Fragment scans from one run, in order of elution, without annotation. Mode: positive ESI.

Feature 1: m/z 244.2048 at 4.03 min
105.0347 57
121.1008 49
123.1176 93
124.1190 55
139.1142 49
149.1349 66
154.0278 53
157.0926 71
163.1464 185
164.1539 71
165.1295 71
180.1727 132
181.1555 79
181.1747 77
183.1367 77
191.1404 73
198.1815 220
198.8946 55
205.0938 49
208.1681 99
226.1804 999
227.1831 172

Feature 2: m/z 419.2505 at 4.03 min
103.0544 69
107.0859 74
111.0445 64
125.0947 72
128.1019 59
133.0658 59
157.0836 149
170.1853 62
175.0897 59
213.1113 447
214.1112 92
227.1280 372
228.1274 146
231.1216 575
239.1808 59
245.1385 719
246.1388 193
338.9063 67
382.2104 80
383.2062 229
401.2153 999
402.2240 172

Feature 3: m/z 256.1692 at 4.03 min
91.0556 41
93.0949 47
102.9474 43
103.0775 49
105.0334 198
106.0754 47
114.0564 41
121.0986 39
125.0332 45
134.9738 43
145.1271 41
163.0753 999
163.1485 45
164.0768 161
165.0807 39
181.0628 39
201.1806 49
221.1826 41
238.2255 43
239.1249 43
243.1079 41
244.1008 56

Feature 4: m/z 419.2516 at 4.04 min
111.0802 101
125.0953 125
129.0525 80
147.0651 109
157.0847 135
171.1013 125
175.1007 154
189.1073 146
198.1579 74
201.1112 292
213.1119 452
227.1284 757
228.1281 96
231.1227 755
232.1279 98
245.1368 949
246.1409 335
263.1552 80
383.2068 351
384.2116 82
401.2165 999
402.2183 303

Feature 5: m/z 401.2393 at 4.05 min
97.1003 636
105.0316 545
111.0813 704
138.1008 568
143.1102 613
147.0783 500
156.1100 522
157.0886 568
171.1039 726
182.1598 908
219.1771 999
225.1507 976
243.2351 545
286.9696 522
349.2061 522
359.7503 545
363.1825 522
378.2640 568
383.2064 613
384.2164 522
385.2133 545
399.2794 568

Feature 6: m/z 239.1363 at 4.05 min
105.0339 488
106.0386 37
117.0893 31
119.0855 34
124.0447 37
147.1000 29
151.1471 29
156.0752 35
162.0983 34
163.0747 999
164.0794 149
171.0813 46
177.1622 31
215.0287 35
219.1478 31
230.1149 29
237.0854 31

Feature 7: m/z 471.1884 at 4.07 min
100.9921 362
107.0859 379
123.0846 362
130.0627 362
131.0690 431
177.1120 379
199.1219 431
214.0910 379
215.1246 379
229.1449 396
235.1273 396
245.1396 431
259.1567 414
261.1081 999
267.1373 379
285.1506 396
308.2274 396
351.2340 396
363.1107 396
399.2182 551
462.7366 465
469.2842 517

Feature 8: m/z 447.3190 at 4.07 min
101.0589 21
111.0442 68
127.0744 34
155.0707 88
217.1069 21
389.1798 23
433.2073 999
434.2114 104

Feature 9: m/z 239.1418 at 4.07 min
105.0335 356
106.0378 47
117.0912 135
123.0446 53
163.0759 999
164.0796 81

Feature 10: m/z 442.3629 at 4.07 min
117.0911 629
118.0962 315
122.1044 342
131.0690 328
138.9854 342
144.0839 424
175.1343 862
185.0954 328
189.0273 342
193.1419 328
228.0970 370
233.1732 985
236.0765 534
306.1888 370
327.7166 328
375.1541 370
391.9582 328
397.2741 397
400.2651 411
425.3125 999
426.2705 356
427.2427 698

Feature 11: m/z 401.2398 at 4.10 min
119.0878 337
125.0967 506
129.0918 337
139.1143 337
155.1031 363
157.0827 597
175.0929 454
187.1105 337
189.1109 727
210.1473 363
213.1121 701
217.1453 843
227.1286 999
231.1234 337
245.1372 727
283.1554 363
296.2105 402
305.0557 337
369.2307 493
384.1971 428
387.2422 610
399.1990 415

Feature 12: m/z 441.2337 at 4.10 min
104.0600 595
110.9776 571
131.0700 928
133.0843 595
139.0604 523
151.0421 547
153.0253 571
175.1348 737
187.1078 523
193.1486 595
197.0959 523
205.0342 571
223.1297 571
235.1822 523
261.1067 856
279.7178 595
309.2278 714
364.2215 523
371.2135 642
400.2590 595
425.3102 999
434.0081 523

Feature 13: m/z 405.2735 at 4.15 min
125.0959 73
143.1102 49
149.0257 40
171.1012 203
172.1008 66
189.1109 84
191.1222 34
217.1432 205
218.1464 44
227.1269 274
228.1318 34
245.1379 193
246.1404 63
277.2344 39
313.1984 43
344.9283 37
369.2304 273
370.2238 59
387.2388 999
388.2411 291
389.2386 130
403.2368 56

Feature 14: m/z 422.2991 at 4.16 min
125.0962 120
136.0896 52
144.0775 52
171.1008 120
197.1573 59
201.1188 52
217.1439 246
227.1299 144
245.1382 362
311.7277 57
351.2451 68
369.2302 196
370.2323 120
371.2313 57
375.1271 52
377.6844 55
387.2373 999
387.3117 83
388.2436 179
403.2244 52
405.2522 70
420.2556 70

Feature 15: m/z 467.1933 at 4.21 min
134.0423 28
167.0666 30
171.0043 48
201.0594 42
235.1771 30
245.0785 999
245.1332 30
246.0821 90
249.1777 30
259.1584 26
307.2158 26
311.0363 26
352.1845 26
361.1809 26
396.2640 37
413.3151 30
417.2248 26
429.2483 31
447.2873 26
449.2871 28
463.3096 26
465.2474 40

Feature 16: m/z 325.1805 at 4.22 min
113.0522 117
143.0674 107
155.1055 112
156.0925 107
167.1492 122
172.1256 148
174.9989 102
209.1494 112
213.1610 122
226.0763 112
245.1768 117
266.9649 117
267.2670 219
268.2691 168
285.2775 999
287.2896 102
289.1764 102
298.1364 112
303.2903 183
304.2956 107
311.1871 163
315.0782 153

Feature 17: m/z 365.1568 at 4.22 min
130.9756 372
139.0460 305
149.0232 338
149.1325 322
155.1055 322
166.9998 338
183.1152 592
191.1102 372
195.1718 338
201.0482 457
211.0791 423
239.9659 288
243.1038 457
249.1149 322
281.9818 322
297.0526 355
303.1028 389
306.0564 338
311.2187 338
321.1880 338
327.2383 322
363.1833 999

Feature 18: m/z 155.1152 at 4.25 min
95.0472 104
95.0859 112
97.0866 49
97.9898 49
99.0079 67
107.0544 70
107.0893 106
108.0420 62
109.1009 999
110.1043 161
111.1132 57
113.0573 70
113.9659 47
119.0854 70
126.0892 73
127.1115 62
137.0959 337
139.0345 52
139.1084 57
153.1285 101

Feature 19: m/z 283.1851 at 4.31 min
103.0766 68
104.0802 49
107.0491 999
108.0526 131
112.0756 43
117.0592 49
125.0973 58
129.0872 45
133.0644 73
135.0802 43
135.1171 94
139.1119 43
147.0800 128
173.1523 43
179.0700 45
187.1648 49
189.1296 269
213.1059 56
221.8337 47
227.1358 53
240.2301 60
265.2575 85

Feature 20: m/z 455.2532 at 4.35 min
128.0637 393
161.0570 360
172.1283 328
182.1506 393
189.1146 442
205.1167 344
206.0916 426
211.1138 377
221.1058 410
235.1821 344
247.0232 360
259.2096 344
267.1859 393
276.2239 344
311.9944 459
336.1925 410
359.1849 459
432.5180 508
436.2390 360
449.6577 410
453.1425 442
453.2497 999

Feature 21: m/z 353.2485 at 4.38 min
91.0537 187
95.0502 158
111.0801 136
123.0426 136
123.0801 165
127.9939 136
129.0713 151
133.1025 201
147.0396 144
183.0263 158
189.1337 165
217.0917 151
220.1754 151
275.0619 165
277.1762 194
291.1982 151
300.1961 151
317.3229 144
334.2121 165
335.1637 172
335.2270 144
351.2146 999

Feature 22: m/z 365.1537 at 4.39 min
102.0497 594
107.0872 756
121.1030 621
124.0768 513
125.1332 513
133.0658 567
139.0556 729
141.1098 594
156.0925 594
195.0967 594
197.0622 594
262.2109 648
284.1961 567
304.0319 675
337.2612 729
341.3299 540
345.2234 513
347.2119 540
362.3221 999
362.3908 513
363.2093 513
363.3249 918

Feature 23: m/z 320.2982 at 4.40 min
289.1425 23
318.1798 23
318.3004 999

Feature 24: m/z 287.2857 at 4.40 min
109.0964 74
121.1008 59
133.1002 59
145.1245 62
149.0960 80
153.0891 56
155.1055 56
159.1376 71
175.1462 62
187.1647 56
210.1442 71
215.1860 83
221.1560 59
226.2168 999
227.2203 174
229.2471 92
240.2304 56
244.1754 62
249.2593 59
269.1653 59
270.2414 234
285.2809 59

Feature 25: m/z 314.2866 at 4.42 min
105.0350 96
125.0914 138
129.0916 247
137.1328 121
149.0183 117
149.0598 606
151.1079 109
155.0757 113
167.1462 100
173.1024 100
177.0959 100
191.0744 134
209.1107 150
231.0536 105
243.1016 113
248.2403 213
278.2466 999
279.2531 159
280.2264 100
280.2564 192
295.2273 217
296.2574 209

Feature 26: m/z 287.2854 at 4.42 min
91.0518 63
101.0599 54
113.0944 73
135.1193 71
147.0806 63
149.1324 60
150.1368 54
151.1470 57
155.1062 82
179.1444 54
193.1356 68
198.1465 54
199.1469 60
224.0599 54
226.2160 999
227.0907 60
227.2175 174
234.1312 68
253.1824 54
270.2443 188
271.2452 90
285.2736 60

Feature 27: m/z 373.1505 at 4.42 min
105.0723 511
125.0198 535
135.0847 511
135.1216 535
143.1077 488
153.0207 604
165.0732 488
171.0994 488
185.0978 535
197.0594 581
229.1455 558
230.0588 558
266.1014 511
269.0804 511
293.2237 464
297.0677 999
313.0872 535
314.0871 535
316.2012 558
331.1153 488
339.0901 488
362.2356 651

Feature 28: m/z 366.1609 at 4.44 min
111.0613 540
125.0986 756
167.1068 648
197.1488 729
198.1448 594
205.1593 540
233.1011 648
243.0985 999
247.0710 486
265.0797 567
267.2573 513
285.1872 513
291.1973 513
305.2187 378
343.1615 594
363.2239 567
363.3347 621
364.2047 567

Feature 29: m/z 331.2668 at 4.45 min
113.0961 188
121.1005 74
125.0946 96
139.1109 68
149.0226 76
149.0594 243
149.0955 99
155.1062 103
161.1314 68
165.1264 105
183.1372 71
185.1187 215
189.1116 70
203.1292 84
211.1306 156
241.1930 70
277.2169 465
278.2173 147
293.2117 92
295.2260 999
296.2297 257
313.2366 99

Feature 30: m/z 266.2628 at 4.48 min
98.0626 648
105.0744 702
106.0876 621
108.0853 540
135.1170 513
153.1260 594
153.9266 567
173.0972 540
181.1243 702
194.0651 513
207.2090 567
209.1136 567
212.1404 648
223.1042 405
236.2379 999
237.2445 594
247.1168 729
249.1462 567

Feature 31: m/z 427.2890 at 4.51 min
105.0351 523
129.0623 523
135.0871 761
143.1102 547
149.0960 975
161.0947 618
163.1123 523
171.1157 571
183.0668 523
192.1451 571
227.1663 571
228.1647 594
236.0824 571
243.1718 594
251.2019 523
271.2471 547
291.1962 547
307.1252 547
312.1840 642
375.2462 832
395.2803 999
425.2497 927

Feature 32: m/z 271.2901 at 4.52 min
115.0800 53
149.0596 59
235.2217 75
240.2313 999
241.2333 142
253.1256 59
254.2486 187
255.2560 40

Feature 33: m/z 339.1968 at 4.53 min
98.9821 98
127.0756 102
135.0754 111
139.0837 82
149.1300 82
153.0866 82
159.0423 78
163.0702 176
167.0768 90
168.1012 78
191.1101 123
239.1192 78
297.0456 78
305.1908 127
320.2942 78
321.1629 131
321.2081 102
322.3291 119
337.0669 98
337.1038 999
337.2062 57

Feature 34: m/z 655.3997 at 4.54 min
108.0533 100
146.0913 93
149.0960 96
177.1092 114
210.1211 107
222.1357 107
243.1543 150
254.1450 121
274.1338 93
280.1732 96
305.1805 86
332.9521 118
339.1779 999
340.1786 157
403.2519 103
420.0395 86
436.7787 89
446.1483 86
472.2618 89
531.3218 93
645.8370 96
653.3133 150

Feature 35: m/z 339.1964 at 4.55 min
129.0704 219
145.0670 157
148.0830 130
149.0280 130
151.1006 164
155.1054 130
157.0477 130
162.8762 130
172.1386 185
177.0959 171
192.0733 137
207.1375 137
215.1451 130
219.0911 157
223.1680 130
254.0943 137
262.0950 137
279.1658 137
295.0206 198
305.1804 157
337.1050 999
337.1929 226

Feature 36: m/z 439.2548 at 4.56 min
97.0728 512
116.0310 512
157.0826 512
168.1398 512
204.0871 585
221.0939 536
226.1271 536
227.1687 560
235.1403 926
253.0844 585
279.1226 560
293.1965 804
301.1786 609
319.2241 536
324.0805 536
357.2393 658
405.2290 560
419.2470 634
428.2119 828
436.3384 536
437.2417 706
437.2782 999

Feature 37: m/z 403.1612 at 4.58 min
153.0202 444
175.0409 444
195.0718 444
198.0766 518
202.0953 481
209.1194 444
235.1301 500
257.0406 444
259.0665 518
263.1357 537
285.0730 463
298.0687 481
307.6932 574
329.0651 481
330.0752 999
355.1129 962
357.0684 500
358.0665 463
365.1285 481
368.9680 500
373.0899 574
388.1162 518

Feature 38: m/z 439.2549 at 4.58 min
107.0872 575
113.1071 575
128.0726 726
131.0780 575
133.0795 605
133.1002 635
155.1030 635
157.9985 605
161.0973 575
174.9305 635
179.1045 635
205.0596 635
235.0844 635
268.1681 696
277.1762 635
293.2271 605
327.1730 635
340.1628 605
350.1129 696
369.6863 726
403.2440 999
437.1985 605

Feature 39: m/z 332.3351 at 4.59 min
105.0323 226
123.0404 306
149.0596 999
149.0935 293
150.0613 346
187.1103 266
197.1180 280
216.8486 333
240.2242 280
241.2283 200
253.0770 253
264.1461 280
277.1100 346
279.2308 213
287.2086 400
289.2202 253
297.1964 280
299.1853 360
315.1945 320
316.2791 306
317.1317 320

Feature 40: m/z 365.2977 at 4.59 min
108.0977 285
109.0091 262
109.1029 226
116.0739 250
121.0964 262
123.1110 357
126.0547 666
207.1403 285
223.1740 250
241.2422 309
243.0999 274
262.2191 833
277.1068 250
289.1323 321
295.2050 238
307.2719 999
308.2717 250
313.1823 250
321.2984 321
327.1624 238
342.6535 238
362.7732 369

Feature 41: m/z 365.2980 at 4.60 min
97.1003 333
126.0523 749
153.0522 347
157.1225 319
171.0630 319
180.9746 291
192.0762 402
202.1039 319
203.1765 305
204.1071 347
240.2291 389
262.2137 999
266.1826 305
271.1325 402
275.2005 305
307.2745 958
308.2731 930
325.0896 319
345.2346 319
351.2151 375
353.7608 347
363.2537 569

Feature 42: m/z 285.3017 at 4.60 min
124.0160 110
125.0942 96
142.0751 110
147.0438 178
151.1153 96
153.1250 115
158.1860 101
160.9939 106
167.0355 207
168.0626 91
177.1648 106
187.1702 106
203.1786 115
213.1668 115
240.2324 999
241.2380 442
242.0179 110
242.2345 101
266.2442 110
276.1909 96
283.0717 96
283.2500 96

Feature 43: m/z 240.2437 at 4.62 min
105.0340 697
125.0600 488
127.0757 535
135.0848 465
137.9606 465
153.1212 465
157.0653 488
159.9715 442
163.0768 999
199.1219 488
203.1737 535
212.1782 627
217.1183 442
221.1506 395
223.1352 349
224.1286 558
226.0794 488
238.1612 511

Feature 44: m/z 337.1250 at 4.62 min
118.0810 762
125.0955 999
149.0184 500
182.1212 500
201.0539 605
206.0660 631
209.1368 710
216.0982 578
225.1149 500
230.0848 605
230.9964 500
239.1748 526
239.9687 631
243.2121 526
261.2205 552
262.1114 578
295.2258 789
313.2177 526
316.9975 578
334.2886 500
335.1241 657
335.2074 973

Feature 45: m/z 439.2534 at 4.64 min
105.0316 718
119.0899 937
123.0780 687
127.1071 718
171.1177 687
190.1249 781
207.1033 750
228.1257 718
228.2008 718
237.1681 687
240.0888 718
271.0573 687
274.0376 687
344.9245 781
361.1583 718
385.2328 750
391.1870 718
420.8307 687
428.7390 843
436.2692 999
437.2474 874
437.2930 968

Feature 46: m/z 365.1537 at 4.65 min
99.0436 303
128.0570 303
132.0450 378
133.0659 378
133.0957 318
134.0608 318
135.1171 348
167.0769 348
203.1086 318
221.1266 454
244.9621 348
263.1456 378
301.1720 333
306.1644 303
309.1634 363
313.2078 348
325.1302 394
329.1855 303
346.1811 318
347.2287 303
349.2101 999
363.2046 303

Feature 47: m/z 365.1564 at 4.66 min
95.0871 545
152.1191 431
162.0983 454
165.1244 477
179.0540 477
207.1376 545
230.1300 340
251.0864 477
266.1535 454
294.1711 545
301.1927 500
305.0695 567
313.1719 477
323.0757 431
323.2509 431
349.2143 999
353.2002 500
363.1635 567
363.2583 454

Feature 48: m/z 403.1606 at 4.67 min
163.0760 271
165.0528 457
176.0779 287
183.0327 349
193.0100 318
211.0231 403
227.1239 263
231.0629 279
258.0556 318
259.0619 372
260.0601 325
287.0504 256
299.0953 271
301.0735 488
315.0553 349
329.0621 349
330.0732 372
343.0484 279
373.0945 442
388.1134 999
401.1808 294
401.2386 263

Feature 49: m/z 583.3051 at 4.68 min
95.0910 511
108.0606 511
110.9775 535
146.0938 535
161.1227 697
171.1437 511
177.1125 697
210.1126 535
211.1514 535
221.1497 511
227.1325 511
245.1395 999
252.1239 558
267.1567 581
296.1761 697
359.1284 511
374.1456 535
375.1847 535
442.1305 535
527.3129 604
580.3875 511
581.2857 720

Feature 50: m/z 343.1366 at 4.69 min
105.0339 140
153.0178 356
159.0273 67
163.0739 999
164.0808 116
179.0008 119
181.0136 75
193.0141 92
214.0676 124
240.2326 832
241.2331 110
241.2577 73
243.0738 73
281.0743 97
285.0822 78
289.1780 102
290.1949 73
299.0937 73
307.1849 116
313.0689 180
323.2151 75
328.0906 154

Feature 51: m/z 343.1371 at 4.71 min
105.0331 384
117.0182 87
121.0667 95
133.1025 91
153.0171 143
163.0755 999
164.0792 119
198.0795 91
214.0618 151
240.2315 591
241.2332 222
254.0595 107
256.0726 103
269.0707 91
283.1529 99
299.0828 103
309.0746 119
309.2066 95
325.1394 143
327.0940 91
328.0923 194
341.2725 91

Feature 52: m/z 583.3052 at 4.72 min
97.0650 500
124.0791 523
131.0757 547
133.0936 619
177.1105 571
177.1330 547
181.0682 500
205.1052 500
218.0624 523
229.1507 642
244.2655 571
249.0992 547
249.1463 547
275.1873 619
277.2160 523
284.1708 500
307.2122 523
375.2065 619
414.1521 500
566.2606 619
581.2891 856
581.3421 999

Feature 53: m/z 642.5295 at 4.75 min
133.0863 46
149.0960 29
195.1190 50
207.1375 29
227.1267 37
243.1543 30
245.1425 37
248.2337 43
250.2529 68
260.2358 42
262.2591 30
280.2636 171
281.2634 59
298.2719 203
299.2788 58
316.2842 999
317.2878 240
538.3036 29
606.6612 30
639.2988 46
639.3529 66
640.3058 46

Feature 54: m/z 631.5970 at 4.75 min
117.0698 88
154.1198 97
171.1358 79
207.1346 64
214.2179 79
228.1586 55
250.2526 58
260.2356 108
278.2468 57
280.2631 327
281.2679 155
298.2738 190
299.2782 60
316.2833 999
317.2859 281
318.2920 75
326.1992 58
429.2111 68
579.3906 60
586.3600 111
597.3193 93
617.3181 55

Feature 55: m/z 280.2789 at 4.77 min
93.0576 387
113.9672 451
123.0823 580
123.1198 322
128.1131 451
135.1159 338
156.0676 354
160.0644 435
161.1009 338
163.0792 354
167.1411 322
193.0840 547
214.2188 338
240.1456 338
247.1294 403
248.2318 371
250.2495 547
251.2564 435
262.2574 644
263.1664 338
278.1795 773
278.2444 999

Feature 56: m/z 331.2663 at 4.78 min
105.0332 207
113.0959 167
121.1014 116
125.0599 116
131.1038 113
139.1111 192
149.0597 889
150.0622 82
163.1452 105
165.1249 96
167.1066 221
183.1404 184
185.1171 243
186.1225 136
193.1171 85
201.1580 93
203.1314 226
211.1300 159
277.2144 523
278.2171 88
295.2274 999
296.2310 269

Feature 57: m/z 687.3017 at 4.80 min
107.0509 330
155.1004 355
165.0834 229
169.1112 212
171.1405 415
173.1312 203
216.1436 220
237.1587 212
272.2540 220
283.1728 203
353.2303 999
362.7162 271
368.2064 220
381.4294 212
389.2778 212
406.2356 220
415.2410 322
682.9247 330
684.5143 246
685.3362 271
685.4099 237
685.5318 262

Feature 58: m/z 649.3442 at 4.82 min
111.0430 287
133.0843 255
155.0704 972
156.0718 202
171.1366 999
172.1418 191
173.0806 388
182.0727 138
208.1373 159
217.1046 298
261.1303 138
337.1000 356
389.1812 159
433.1993 197
520.7520 159
605.2801 170
638.8914 186
639.4030 202
641.8820 202
642.3893 175
647.3171 159
647.3974 165

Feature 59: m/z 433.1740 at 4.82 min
121.0383 500
127.0397 389
139.0498 555
183.0303 633
211.0212 699
273.0738 400
289.0689 699
297.0490 466
299.0532 511
317.0669 644
327.0463 966
328.0559 422
330.0728 400
339.0468 500
340.0482 500
342.0749 433
345.0631 999
346.0622 433
373.0537 511
403.0992 477
415.2710 411
418.1240 777

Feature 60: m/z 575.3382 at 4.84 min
97.1022 155
139.0756 142
157.0863 216
177.1118 162
213.1120 702
227.1290 547
228.1301 152
232.1217 111
261.1117 122
369.1879 263
370.1989 155
383.2049 783
384.2120 125
387.2000 749
401.2183 999
402.2217 240
403.2297 162
521.2791 142
539.2841 688
540.2859 361
557.2968 695
558.2991 307

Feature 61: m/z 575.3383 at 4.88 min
97.1004 178
199.0966 150
213.1085 129
227.1283 999
228.1325 269
245.1432 227
351.1784 150
369.1880 465
383.2094 115
385.2207 157
387.2010 950
388.2022 182
389.2067 171
397.2231 353
415.2330 535
416.2415 178
521.2781 293
539.2842 629
540.2849 227
541.2916 189
557.2939 671
558.2985 335

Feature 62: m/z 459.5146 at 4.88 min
99.0474 43
109.0319 39
112.0734 51
146.1033 45
189.1145 49
195.1022 43
199.0291 45
209.1165 39
212.2431 45
213.2390 41
230.2473 999
231.2542 199
259.1422 43
261.0146 39
262.1819 45
297.1484 47
321.1949 39
326.2657 57
416.0760 43
425.1440 43
439.2701 47
439.3229 41

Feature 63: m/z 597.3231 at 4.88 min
95.0851 692
171.1175 513
184.0687 615
187.0994 846
205.1194 615
229.1419 589
252.1395 538
254.1449 717
255.1951 564
256.1647 717
309.2190 589
337.1042 640
382.2608 538
417.1838 538
519.2786 564
538.2457 589
572.9765 640
593.7634 640
594.1849 538
594.3336 640
595.2738 615
595.3471 999

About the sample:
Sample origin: Homo sapiens
MS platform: maXis
Preparation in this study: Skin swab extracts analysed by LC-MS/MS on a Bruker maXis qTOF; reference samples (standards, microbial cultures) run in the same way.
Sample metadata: material: skin swab
Dataset: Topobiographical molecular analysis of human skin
